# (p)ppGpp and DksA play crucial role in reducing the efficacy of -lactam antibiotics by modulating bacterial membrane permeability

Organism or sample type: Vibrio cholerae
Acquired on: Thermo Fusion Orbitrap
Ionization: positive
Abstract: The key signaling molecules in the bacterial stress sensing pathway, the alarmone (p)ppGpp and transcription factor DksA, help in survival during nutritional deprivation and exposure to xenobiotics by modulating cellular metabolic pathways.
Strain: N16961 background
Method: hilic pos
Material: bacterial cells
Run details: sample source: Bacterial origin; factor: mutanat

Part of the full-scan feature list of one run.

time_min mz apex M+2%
0.84 668.0744 7.9e4 -
0.87 603.4035 6.5e5 -
0.87 591.4036 2.1e5 -
0.87 371.1057 8.7e4 -
0.90 504.3240 4.4e6 5
0.90 492.3240 1.3e6 4
0.90 545.3506 1.1e6 5
0.90 532.3550 4.9e5 -
0.90 525.2531 4.6e5 6
0.90 475.2973 4.0e5 -
0.90 487.2973 2.9e5 -
0.90 417.1263 2.6e5 -
0.90 403.1107 2.2e5 17
0.90 343.0743 2.1e5 -
0.90 533.3502 1.9e5 -
0.90 513.2532 1.5e5 -
0.90 444.2991 1.2e5 -
0.90 358.2410 1.2e5 -
0.90 520.3552 9.8e4 -
0.90 364.3422 9.6e4 -
0.90 389.0949 7.7e4 -
0.93 460.2940 3.4e5 -
0.93 336.3109 3.1e5 -
0.93 416.2678 2.7e5 -
0.93 380.3371 1.7e5 -
0.93 424.3634 1.4e5 -
0.93 481.2233 1.4e5 -
0.93 488.3253 1.4e5 -
0.93 468.3896 1.1e5 -
0.93 344.2254 1.1e5 -
0.93 437.1971 8.5e4 -
0.93 548.3465 7.5e4 -
0.96 575.5034 7.0e5 -
0.96 785.4726 4.7e5 9
0.96 747.5164 2.5e5 -
0.96 792.5750 8.8e4 -
0.99 738.5280 5.5e6 10
0.99 736.5126 3.9e6 -
0.99 764.5437 3.1e6 9
0.99 549.4880 1.6e6 8
0.99 547.4720 9.8e5 -
0.99 759.4573 7.8e5 10
0.99 710.4967 7.6e5 -
0.99 757.4414 5.6e5 -
0.99 721.5016 5.3e5 10
0.99 712.5128 4.6e5 9
0.99 719.4858 3.7e5 -
0.99 521.4565 2.4e5 -
0.99 523.4723 1.9e5 -
0.99 708.4810 1.1e5 -
0.99 731.4263 1.0e5 -
0.99 693.4701 8.3e4 -
1.05 315.2531 5.1e5 -
1.05 543.3425 2.8e5 -
1.05 332.2795 1.3e5 -
1.08 502.3162 1.0e6 -
1.08 392.2548 6.1e5 -
1.08 523.2455 5.1e5 -
1.08 409.2808 4.9e5 -
1.08 485.2896 2.9e5 -
1.08 427.2467 2.7e5 -
1.08 784.5328 1.7e5 -
1.08 391.2243 1.7e5 -
1.08 395.3645 1.6e5 -
1.08 802.4996 1.4e5 -
1.08 408.3677 1.4e5 -
1.08 392.8277 1.3e5 -
1.08 393.3768 1.2e5 -
1.11 393.2861 2.0e8 3
1.11 376.2597 3.9e7 2
1.11 768.5384 3.7e7 11
1.11 414.2154 6.7e6 23
1.11 789.4670 4.1e6 12
1.11 751.5114 3.5e6 11
1.11 434.3126 2.5e6 3
1.11 584.4732 5.1e5 -
1.11 540.4470 4.1e5 -
1.11 496.4209 4.0e5 -
1.11 773.4933 3.9e5 -
1.11 398.2414 3.9e5 -
1.11 452.3947 2.8e5 -
1.11 468.3897 2.7e5 -
1.11 809.5644 2.6e5 -
1.11 539.2404 2.5e5 -
1.11 518.3113 2.3e5 -
1.11 424.3635 2.2e5 -
1.11 393.7414 1.7e5 -
1.11 444.3316 1.6e5 -
1.11 555.2354 1.6e5 -
1.11 291.1938 1.5e5 -
1.11 499.2688 1.4e5 -
1.11 407.3013 1.3e5 -
1.11 477.3432 1.3e5 -
1.11 501.2847 1.3e5 -
1.11 353.1963 1.2e5 -
1.11 796.5689 1.1e5 -
1.11 517.3504 1.1e5 -
1.11 429.2435 9.9e4 -
1.11 392.8351 9.7e4 -
1.11 561.3762 9.7e4 -
1.11 473.3246 9.3e4 -
1.11 361.2367 7.2e4 -
1.14 432.2382 6.8e6 3
1.14 453.1674 5.2e6 7
1.14 415.2115 4.2e6 6
1.14 473.2646 3.0e6 5
1.14 421.3172 1.0e6 4
1.14 460.2694 5.9e5 -
1.14 449.3487 4.6e5 -
1.14 576.4106 3.9e5 -
1.14 532.3843 3.1e5 -
1.14 628.4992 3.0e5 -
1.14 620.4368 2.9e5 -
1.14 556.4419 2.9e5 -
1.14 512.4158 2.8e5 -
1.14 664.4628 2.8e5 -
1.14 672.5255 2.6e5 -
1.14 387.1931 2.5e5 -
1.14 488.3583 2.5e5 -
1.14 600.4680 2.4e5 -
1.14 517.2796 2.4e5 -
1.14 716.5518 2.2e5 -
1.14 708.4890 2.0e5 -
1.14 644.4942 1.9e5 -
1.14 688.5203 1.7e5 -
1.14 425.1487 1.6e5 -
1.14 437.1938 1.4e5 -
1.14 760.5780 1.3e5 -
1.14 119.0856 1.1e5 -
1.14 534.3061 1.0e5 -
1.14 732.5467 9.6e4 -
1.14 445.2467 8.3e4 -
1.14 471.3075 8.2e4 -
1.17 272.2220 3.4e5 -
1.17 272.2584 2.2e5 -
1.17 526.4101 1.9e5 -
1.17 448.2328 1.4e5 -
1.17 472.3633 1.3e5 -
1.17 469.1625 9.8e4 -
1.17 533.2743 7.9e4 -
1.17 703.5074 7.3e4 -
1.20 311.2581 1.9e5 -
1.20 511.3030 1.3e5 -
1.20 238.0993 1.3e5 -
1.20 447.2013 9.9e4 -
1.20 493.2923 8.1e4 -
1.22 485.2873 4.3e5 -
1.22 483.2718 3.3e5 -
1.22 467.2768 2.9e5 -
1.22 465.2612 1.7e5 -
1.22 521.2276 9.9e4 -
1.22 345.1310 9.8e4 -
1.22 790.5231 6.9e4 -
1.25 501.3533 1.8e5 -
1.25 379.2802 7.0e4 -
1.28 316.2119 6.4e5 -
1.28 499.3378 8.6e4 -
1.28 529.3846 7.8e4 -
1.31 716.5223 1.1e6 8
1.31 728.4633 1.2e5 -
1.31 697.4533 7.2e4 -
1.34 290.2691 6.9e6 -
1.34 688.4912 2.8e6 -
1.34 690.5075 1.3e6 10
1.34 243.1830 1.2e6 -
1.34 485.3585 1.1e6 -
1.34 272.2585 3.6e5 -
1.34 427.3894 2.6e5 -
1.34 663.4790 2.4e5 -
1.34 726.4469 2.3e5 -
1.34 300.2897 1.3e5 -
1.34 661.4633 1.1e5 -
1.34 634.4441 1.0e5 -
1.34 704.4860 9.9e4 -
1.37 304.3000 4.0e7 2
1.37 332.3313 1.9e7 3
1.37 274.2742 1.7e7 1
1.37 302.3055 7.7e6 -
1.37 330.3368 5.9e6 -
1.37 452.2772 3.0e6 -
1.37 454.2928 2.8e6 3
1.37 480.3084 1.6e6 3
1.37 318.3003 1.2e6 -
1.37 358.3679 1.1e6 22
1.37 356.3522 7.2e5 -
1.37 256.2998 7.1e5 -
1.37 284.3311 6.1e5 -
1.37 346.3315 5.0e5 -
1.37 374.3628 3.9e5 -
1.37 344.2278 3.2e5 18
1.37 306.2638 3.0e5 -
1.37 343.2955 3.0e5 -
1.37 364.2610 2.8e5 -
1.37 606.3695 2.8e5 -
1.37 286.3104 2.6e5 -
1.37 258.2791 2.6e5 -
1.37 399.3581 2.5e5 -
1.37 372.2434 2.5e5 -
1.37 426.2614 2.3e5 -
1.37 628.3825 2.2e5 -
1.37 650.3958 2.1e5 -
1.37 492.2487 2.1e5 -
1.37 490.2331 2.1e5 -
1.37 694.4220 1.8e5 -
1.37 672.4089 1.8e5 -
1.37 521.3352 1.6e5 -
1.37 584.3564 1.6e5 -
1.37 476.3066 1.5e5 -
1.37 716.4352 1.4e5 -
1.37 738.4483 1.4e5 -
1.37 520.3327 1.3e5 -
1.37 564.3590 1.3e5 -
1.37 432.2803 1.2e5 -
1.37 604.3537 1.2e5 -
1.37 608.3844 1.2e5 -
1.37 692.4063 1.2e5 -
1.37 482.3242 1.1e5 -
1.37 518.2643 1.1e5 -
1.37 560.3274 1.0e5 -
1.37 638.8471 1.0e5 -
1.37 540.3301 1.0e5 -
1.37 399.2463 9.8e4 -
1.37 388.2542 9.6e4 -
1.37 288.2898 9.6e4 -
1.37 648.3800 9.4e4 -
1.37 244.2635 9.1e4 -
1.37 682.8735 9.1e4 -
1.37 652.4115 8.6e4 -
1.37 260.2584 8.5e4 -
1.37 660.8603 7.9e4 -
1.37 594.8211 7.4e4 -
1.37 516.3014 7.4e4 -
1.37 494.3242 7.1e4 -
1.37 616.8342 7.1e4 -
1.37 334.2949 7.0e4 -
1.37 443.2725 7.0e4 -
1.40 246.2428 1.7e6 -
1.40 230.2478 4.3e5 -
1.40 300.2018 1.8e5 -
1.40 365.1572 1.4e5 -
1.40 562.3433 1.3e5 -
1.40 321.1310 9.9e4 -
1.40 518.3170 6.9e4 -
1.46 340.2595 4.9e5 2
1.46 453.3436 3.0e5 4
1.46 285.2285 2.8e5 -
1.46 566.4276 2.5e5 5
1.46 265.1313 1.5e5 7
1.46 378.2154 1.1e5 -
1.46 398.3126 9.5e4 -
1.46 491.2994 9.3e4 -
1.49 298.0970 5.9e5 4
1.49 227.1755 5.7e5 -
1.49 288.2534 9.6e4 -
1.49 140.0019 7.3e4 -
1.52 136.9402 1.5e5 -
1.55 123.0554 2.4e6 -
1.58 218.2116 7.0e5 1
1.58 112.8959 2.7e5 -
1.61 114.8928 9.1e4 -
1.70 79.0214 1.3e6 5
1.72 754.9258 1.4e5 -
1.72 756.9229 1.1e5 -
1.72 752.9287 1.1e5 -
1.72 74.0966 8.4e4 -
1.72 775.8552 7.4e4 -
1.72 758.9200 7.4e4 -
1.78 358.9800 7.9e4 -
1.90 731.9991 2.9e5 -
1.93 737.9904 1.6e5 -
1.93 730.0021 1.5e5 -
1.99 733.9962 3.5e5 82
2.05 452.2773 9.8e4 -
2.05 739.9876 7.6e4 -
2.11 454.2929 1.1e5 -
2.34 393.2862 1.3e6 2
2.34 376.2595 2.7e5 -
2.40 662.0606 8.0e4 -
2.43 136.0618 1.1e5 -
2.43 658.0667 1.1e5 101
2.43 609.0575 8.3e4 -
2.43 503.0510 8.1e4 -
2.52 607.0605 1.3e5 -
2.55 393.0505 2.0e5 -
2.55 326.1095 1.4e5 -
2.58 721.0549 3.1e5 -
2.61 713.0673 4.9e6 -
2.61 711.0703 4.1e6 -
2.61 715.0643 3.8e6 -
2.61 717.0612 2.2e6 41
2.61 709.0733 2.1e6 -
2.61 137.0459 1.4e6 -
2.61 287.0441 3.8e5 -
2.61 444.0567 1.9e5 -
2.61 501.0540 1.6e5 -
2.61 448.0508 1.5e5 -
2.61 605.0635 1.4e5 -
2.61 289.0411 1.2e5 -
2.61 395.0477 1.0e5 -
2.61 389.0565 8.9e4 -
2.61 723.0521 7.2e4 -
2.64 285.0471 5.9e5 -
2.64 707.0759 4.9e5 -
2.64 283.0500 3.7e5 -
2.64 499.0570 2.3e5 -
2.64 391.0535 2.0e5 -
2.67 232.0438 8.3e4 -
2.70 340.0474 5.5e5 -
2.70 552.0602 4.0e5 -
2.70 553.0588 3.7e5 -
2.70 712.0672 3.6e5 -
2.70 554.0573 3.4e5 35
2.70 177.0435 3.0e5 -
2.70 179.0406 2.8e5 -
2.70 551.0618 2.5e5 -
2.70 446.0538 2.2e5 -
2.70 550.0632 1.8e5 -
2.70 497.0599 1.7e5 -
2.70 874.0735 1.6e5 64
2.70 872.0764 1.3e5 -
2.70 871.0779 1.0e5 -
2.70 606.0620 9.1e4 -
2.72 202.1802 4.8e6 1
2.72 338.0503 6.7e5 -
2.72 714.0640 4.1e5 -
2.72 336.0532 3.3e5 -
2.72 716.0607 2.6e5 -
2.72 342.0444 2.2e5 -
2.72 873.0750 1.6e5 -
2.72 181.0376 9.0e4 -
2.72 230.0467 7.1e4 -
2.72 339.0486 7.1e4 -
2.87 124.0394 4.6e6 -
2.90 268.1041 6.4e5 -
2.93 754.9258 1.3e5 -
2.93 756.9229 1.1e5 -
2.93 752.9287 1.1e5 -
2.93 166.0724 7.1e4 -
2.93 758.9200 7.1e4 -
2.96 775.8551 9.0e4 -
2.96 191.0485 8.1e4 -
2.96 777.8522 7.5e4 -
3.08 224.0908 7.9e4 -
3.14 112.0507 5.4e6 -
3.14 713.0668 2.9e5 -
3.14 711.0698 2.4e5 -
3.14 113.0540 2.2e5 -
3.14 715.0639 2.1e5 -
3.14 733.9962 2.0e5 -
3.14 731.9992 1.7e5 -
3.14 735.9933 1.6e5 -
3.14 730.0022 9.0e4 -
3.14 737.9903 9.0e4 -
3.20 223.0939 3.5e6 -
3.20 150.0065 2.7e5 8
3.22 276.1078 3.3e5 -
3.22 314.0636 2.1e5 9
3.22 387.1511 7.5e4 -
3.25 202.1802 7.0e6 1
3.25 302.1962 3.2e5 -
3.34 74.0966 9.2e4 -
3.46 220.1180 2.8e5 -
3.49 269.0881 3.5e5 -
3.49 308.0473 7.6e4 -
3.58 307.0441 6.9e5 -
3.58 303.1997 5.9e5 -
3.58 258.1700 8.0e4 -
3.61 137.0460 5.2e5 -
3.73 302.1964 3.5e6 -
3.76 241.2036 7.6e4 -
3.79 152.0568 3.8e6 -
3.79 303.1061 1.9e5 -
3.79 733.9963 7.1e4 -
3.84 174.0387 1.3e5 -
3.84 341.0620 1.2e5 9
3.87 190.0127 1.2e6 8
3.87 150.1125 1.2e5 -
3.87 227.9684 8.4e4 17
4.20 139.0503 1.3e6 1
4.41 150.1125 1.4e5 -
4.47 251.1853 8.9e4 -
4.52 231.1340 9.9e4 -
4.52 269.0899 6.9e4 8
4.55 114.8928 9.6e4 -
4.58 120.0809 1.4e5 -
4.61 166.0864 5.1e5 -
4.76 132.1021 6.1e5 -
4.76 86.0966 1.3e5 -
4.91 284.0992 1.0e6 1
4.91 322.0550 7.9e5 8
4.91 152.0568 2.9e5 -
4.91 306.0809 8.2e4 -
4.97 244.1115 7.6e4 -
5.00 227.0429 7.6e4 -
5.06 143.1180 1.4e5 -
5.06 304.2999 7.1e4 -
5.09 136.0619 1.7e5 -
5.09 194.9457 1.7e5 -
5.09 247.0938 1.2e5 -
5.09 232.9016 6.9e4 -
